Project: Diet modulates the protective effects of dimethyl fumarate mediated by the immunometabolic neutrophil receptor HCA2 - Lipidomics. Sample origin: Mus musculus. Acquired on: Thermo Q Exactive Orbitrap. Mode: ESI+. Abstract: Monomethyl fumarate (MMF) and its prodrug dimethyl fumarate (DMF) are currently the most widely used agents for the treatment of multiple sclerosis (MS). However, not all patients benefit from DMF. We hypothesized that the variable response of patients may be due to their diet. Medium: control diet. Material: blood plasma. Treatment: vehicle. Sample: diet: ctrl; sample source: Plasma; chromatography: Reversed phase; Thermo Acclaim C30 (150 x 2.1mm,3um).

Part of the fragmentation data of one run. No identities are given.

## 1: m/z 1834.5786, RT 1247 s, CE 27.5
147.527 : 10; 148.505 : 11; 149.132 : 13; 173.133 : 19; 175.882 : 10
183.211 : 13; 189.162 : 13; 239.178 : 13; 245.990 : 15; 265.255 : 23
265.886 : 17; 311.963 : 18; 339.293 : 28; 577.520 : 54; 601.522 : 68
602.529 : 41; 603.535 : 100; 604.543 : 28; 627.541 : 20; 629.558 : 25
657.233 : 18; 676.235 : 19; 677.549 : 31; 680.832 : 17

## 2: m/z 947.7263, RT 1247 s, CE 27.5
91.950 : 9; 575.502 : 7; 597.489 : 13; 599.503 : 9; 601.518 : 6
623.502 : 11; 879.744 : 100

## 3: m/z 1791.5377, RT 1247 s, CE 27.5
139.606 : 4; 161.796 : 4; 167.210 : 5; 211.262 : 5; 310.812 : 6
555.815 : 8; 599.504 : 8; 601.520 : 14; 602.529 : 12; 604.537 : 11
623.505 : 27; 624.508 : 23; 625.518 : 10; 626.521 : 8; 630.554 : 8
651.530 : 8; 652.537 : 16; 879.747 : 21; 880.747 : 39; 881.757 : 28
905.765 : 42; 906.766 : 100; 907.769 : 77; 908.776 : 11; 931.782 : 36
932.783 : 75; 933.784 : 65; 934.807 : 13; 1551.902 : 9; 1698.312 : 8

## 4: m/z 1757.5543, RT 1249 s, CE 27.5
121.102 : 9; 123.117 : 7; 135.117 : 7; 149.133 : 5; 163.149 : 4
247.242 : 4; 263.238 : 10; 265.253 : 13; 339.290 : 6; 575.505 : 38
576.509 : 13; 577.521 : 39; 578.524 : 15; 599.504 : 7; 601.521 : 100
602.524 : 37; 603.536 : 46; 604.539 : 16; 627.537 : 6

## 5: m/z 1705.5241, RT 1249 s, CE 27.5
121.102 : 5; 123.117 : 6; 135.117 : 5; 239.237 : 8; 263.238 : 8
265.253 : 7; 313.275 : 6; 549.490 : 10; 551.505 : 26; 552.509 : 11
575.505 : 100; 576.508 : 38; 577.521 : 49; 578.524 : 21; 601.521 : 47
602.525 : 16

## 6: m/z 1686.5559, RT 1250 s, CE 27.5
121.101 : 7; 123.116 : 10; 135.117 : 7; 137.132 : 5; 225.221 : 6
239.237 : 6; 263.237 : 13; 265.253 : 12; 272.298 : 7; 339.288 : 5
523.474 : 36; 569.546 : 6; 570.549 : 100; 575.506 : 87; 576.513 : 9
577.521 : 90; 597.488 : 7; 598.493 : 6; 601.521 : 79; 602.523 : 4
603.539 : 7; 828.715 : 6; 829.720 : 5; 853.723 : 28; 854.730 : 45
855.732 : 22; 879.753 : 9; 880.744 : 19; 881.750 : 9; 1458.974 : 4

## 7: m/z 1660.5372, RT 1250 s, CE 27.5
116.160 : 6; 123.035 : 10; 213.508 : 11; 221.112 : 10; 324.437 : 10
523.473 : 38; 524.474 : 15; 551.505 : 42; 552.514 : 25; 570.548 : 80
571.555 : 41; 575.503 : 100; 576.511 : 52

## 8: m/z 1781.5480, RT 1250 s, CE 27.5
123.117 : 9; 131.085 : 8; 133.101 : 6; 135.116 : 7; 140.026 : 6
149.133 : 6; 233.906 : 7; 235.940 : 7; 239.237 : 14; 241.303 : 7
265.254 : 13; 283.193 : 8; 337.275 : 10; 339.291 : 17; 555.926 : 9
575.504 : 38; 577.520 : 100; 601.521 : 39; 603.538 : 29; 604.285 : 9
625.523 : 26; 651.539 : 13

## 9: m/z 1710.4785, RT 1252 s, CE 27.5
575.505 : 15; 576.505 : 6; 577.521 : 7; 597.487 : 26; 598.491 : 7
599.505 : 9; 601.522 : 6; 623.503 : 12; 624.504 : 5; 853.727 : 73
854.732 : 45; 879.743 : 100; 880.747 : 64

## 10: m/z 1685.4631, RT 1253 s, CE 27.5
119.478 : 4; 149.723 : 5; 204.170 : 5; 251.116 : 5; 264.916 : 6
282.352 : 6; 339.363 : 7; 393.342 : 7; 448.791 : 6; 575.508 : 21
577.524 : 13; 597.488 : 28; 598.498 : 11; 779.092 : 10; 827.721 : 19
853.724 : 100; 854.731 : 76; 879.749 : 35; 880.750 : 20; 1014.224 : 9
1113.381 : 8

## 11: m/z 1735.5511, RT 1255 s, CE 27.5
137.133 : 14; 172.109 : 11; 265.254 : 13; 575.507 : 50; 576.507 : 84
577.515 : 100; 578.526 : 84; 579.528 : 34; 601.523 : 35; 602.523 : 82
603.531 : 69; 604.534 : 45; 879.745 : 67; 1728.596 : 21

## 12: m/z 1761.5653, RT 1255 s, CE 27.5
121.101 : 18; 134.968 : 14; 135.116 : 13; 155.508 : 14; 162.514 : 14
164.392 : 14; 167.973 : 14; 171.922 : 13; 183.380 : 15; 236.538 : 16
263.237 : 23; 264.244 : 20; 265.255 : 24; 549.299 : 19; 575.505 : 42
576.513 : 59; 577.518 : 100; 578.527 : 68; 579.529 : 51; 600.507 : 23
601.521 : 82; 602.528 : 79; 603.536 : 87; 604.540 : 57; 605.545 : 33
627.551 : 26; 850.203 : 25; 879.748 : 61; 905.763 : 85; 931.775 : 32
1502.594 : 25

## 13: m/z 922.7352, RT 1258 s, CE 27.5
67.055 : 41; 69.070 : 42; 71.086 : 29; 76.084 : 28; 81.070 : 75
83.086 : 70; 91.954 : 72; 95.086 : 100; 97.101 : 66; 107.086 : 36
109.102 : 53; 121.102 : 47; 159.118 : 30; 250.876 : 28; 278.836 : 29
337.279 : 26; 339.007 : 27; 422.430 : 35; 575.503 : 29; 577.519 : 62
623.502 : 34

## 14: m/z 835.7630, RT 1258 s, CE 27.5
71.086 : 17; 91.949 : 54; 91.955 : 36; 95.086 : 34; 248.799 : 17
533.634 : 20; 563.498 : 20; 593.539 : 29; 835.757 : 100

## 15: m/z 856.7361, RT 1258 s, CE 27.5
91.948 : 32; 91.954 : 52; 109.102 : 20; 132.850 : 17; 264.270 : 66
300.149 : 20; 471.295 : 22; 772.999 : 19; 856.737 : 100

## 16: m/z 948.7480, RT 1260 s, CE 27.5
67.055 : 52; 69.070 : 41; 81.070 : 57; 88.984 : 35; 91.949 : 58
91.955 : 68; 94.927 : 32; 95.086 : 56; 105.070 : 45; 109.101 : 46
276.156 : 40; 337.775 : 39; 451.818 : 35; 880.734 : 100

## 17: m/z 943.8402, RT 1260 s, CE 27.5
67.055 : 57; 69.070 : 46; 81.070 : 80; 83.086 : 40; 91.950 : 100
91.955 : 34; 95.086 : 81; 109.102 : 40; 121.102 : 29; 343.318 : 39
601.513 : 41; 645.566 : 56; 786.894 : 38; 858.317 : 38; 859.936 : 36
901.141 : 37

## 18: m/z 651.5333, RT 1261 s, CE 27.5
64.984 : 28; 71.030 : 31; 81.070 : 39; 91.951 : 100; 95.086 : 78
261.893 : 42; 581.798 : 48

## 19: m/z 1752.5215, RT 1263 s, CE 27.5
163.511 : 10; 171.073 : 9; 190.802 : 9; 228.626 : 10; 326.626 : 12
497.722 : 15; 577.526 : 16; 881.758 : 46; 893.761 : 100; 1170.706 : 20

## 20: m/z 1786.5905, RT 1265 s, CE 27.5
123.117 : 9; 131.086 : 5; 133.101 : 9; 135.117 : 10; 149.133 : 6
157.101 : 6; 163.149 : 5; 165.165 : 5; 171.117 : 7; 173.133 : 5
185.132 : 7; 189.163 : 6; 203.180 : 27; 247.243 : 12; 265.253 : 21
267.270 : 6; 269.226 : 17; 281.614 : 5; 287.238 : 8; 325.152 : 6
339.291 : 22; 341.307 : 19; 489.519 : 6; 548.502 : 8; 577.522 : 100
578.523 : 30; 603.537 : 86; 604.543 : 19; 605.551 : 62; 606.143 : 7
606.557 : 16; 625.525 : 15; 627.537 : 9; 629.554 : 12; 631.574 : 8
1128.518 : 6

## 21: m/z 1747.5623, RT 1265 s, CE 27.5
135.117 : 14; 137.133 : 13; 156.460 : 13; 259.786 : 16; 277.562 : 16
358.140 : 17; 388.903 : 19; 469.367 : 25; 575.505 : 25; 577.518 : 100
578.524 : 24; 589.520 : 34; 591.536 : 54; 601.525 : 23; 603.537 : 89
604.546 : 34; 610.967 : 20; 615.537 : 25; 674.608 : 21; 740.824 : 26
961.424 : 25; 1490.786 : 25

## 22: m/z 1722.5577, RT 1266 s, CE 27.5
123.914 : 15; 180.314 : 17; 187.661 : 21; 196.230 : 20; 342.282 : 24
408.374 : 26; 510.263 : 26; 577.522 : 100; 578.526 : 25; 589.524 : 51
603.539 : 72; 863.753 : 46; 917.178 : 41; 971.296 : 27; 1407.036 : 32

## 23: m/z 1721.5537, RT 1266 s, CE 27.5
126.037 : 15; 153.971 : 18; 239.785 : 22; 577.523 : 100; 589.525 : 43
603.539 : 70; 648.016 : 32; 1404.379 : 45

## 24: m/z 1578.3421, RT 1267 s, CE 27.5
577.521 : 16; 578.522 : 6; 599.502 : 18; 600.509 : 10; 603.537 : 9
604.541 : 5; 625.519 : 13; 626.521 : 8; 881.760 : 98; 882.764 : 100

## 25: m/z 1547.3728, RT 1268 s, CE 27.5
109.101 : 5; 239.238 : 7; 265.254 : 5; 551.505 : 52; 577.521 : 100

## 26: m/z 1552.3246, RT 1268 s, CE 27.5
573.483 : 6; 577.523 : 15; 599.506 : 15; 604.541 : 5; 605.550 : 5
719.584 : 5; 772.021 : 4; 788.207 : 5; 855.744 : 100; 1522.233 : 5

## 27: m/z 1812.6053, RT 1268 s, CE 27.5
131.085 : 22; 133.887 : 18; 164.735 : 24; 199.020 : 24; 203.181 : 26
246.244 : 25; 282.170 : 27; 284.652 : 28; 352.021 : 30; 466.463 : 34
577.525 : 49; 603.539 : 100; 605.549 : 88; 606.557 : 37; 882.766 : 42
953.215 : 42; 956.931 : 35

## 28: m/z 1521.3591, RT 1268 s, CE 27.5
105.337 : 9; 118.740 : 9; 200.634 : 10; 283.011 : 10; 551.505 : 100
1161.927 : 10

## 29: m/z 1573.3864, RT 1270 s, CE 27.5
109.101 : 6; 121.101 : 5; 239.237 : 6; 247.242 : 4; 265.254 : 12
575.506 : 7; 576.510 : 4; 577.521 : 100; 578.524 : 44; 579.541 : 7
603.536 : 63; 604.540 : 29

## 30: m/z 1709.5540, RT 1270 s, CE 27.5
239.237 : 5; 265.253 : 7; 551.505 : 23; 575.506 : 4; 577.521 : 100
579.534 : 4; 603.537 : 34

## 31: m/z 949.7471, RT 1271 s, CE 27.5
91.950 : 14; 97.973 : 5; 109.102 : 5; 577.519 : 11; 599.502 : 14
603.532 : 5; 625.513 : 12; 881.760 : 100; 926.057 : 4

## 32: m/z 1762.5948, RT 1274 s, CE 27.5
122.756 : 20; 123.105 : 20; 179.160 : 23; 192.799 : 23; 193.219 : 24
195.201 : 24; 227.430 : 25; 281.458 : 33; 514.021 : 35; 567.045 : 46
577.526 : 67; 602.536 : 38; 603.538 : 100; 922.432 : 38

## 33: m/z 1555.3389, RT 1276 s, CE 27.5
127.065 : 5; 139.140 : 4; 146.781 : 4; 213.353 : 6; 255.926 : 6
272.698 : 7; 281.574 : 6; 317.645 : 9; 317.682 : 7; 345.165 : 7
535.155 : 7; 577.526 : 9; 599.508 : 11; 827.589 : 8; 881.757 : 100
882.765 : 86; 1478.093 : 10

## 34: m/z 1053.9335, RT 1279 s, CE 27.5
86.097 : 9; 91.951 : 13; 184.074 : 100

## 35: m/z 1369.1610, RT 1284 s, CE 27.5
161.133 : 4; 327.230 : 79; 328.233 : 24; 695.576 : 94; 696.579 : 100

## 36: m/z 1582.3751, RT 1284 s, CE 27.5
599.498 : 6; 603.542 : 4; 605.552 : 10; 606.557 : 4; 625.523 : 8
627.534 : 16; 628.536 : 7; 653.555 : 6; 883.778 : 4; 884.780 : 7
909.791 : 100; 910.794 : 98

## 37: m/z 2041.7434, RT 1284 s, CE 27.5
327.230 : 43; 328.236 : 5; 369.351 : 5; 695.576 : 100; 695.692 : 5
696.582 : 21

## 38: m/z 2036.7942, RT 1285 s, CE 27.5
161.133 : 6; 165.241 : 7; 166.333 : 6; 177.624 : 7; 209.140 : 7
228.333 : 7; 261.203 : 8; 339.536 : 8; 369.353 : 100; 370.355 : 15
943.342 : 11; 1283.835 : 11

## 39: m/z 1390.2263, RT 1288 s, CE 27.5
109.040 : 79; 242.278 : 80; 423.134 : 84; 549.518 : 87; 832.097 : 100

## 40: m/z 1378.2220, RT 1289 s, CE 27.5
124.931 : 87; 143.092 : 85; 155.014 : 95; 167.993 : 88; 201.130 : 91
578.406 : 94; 628.584 : 100
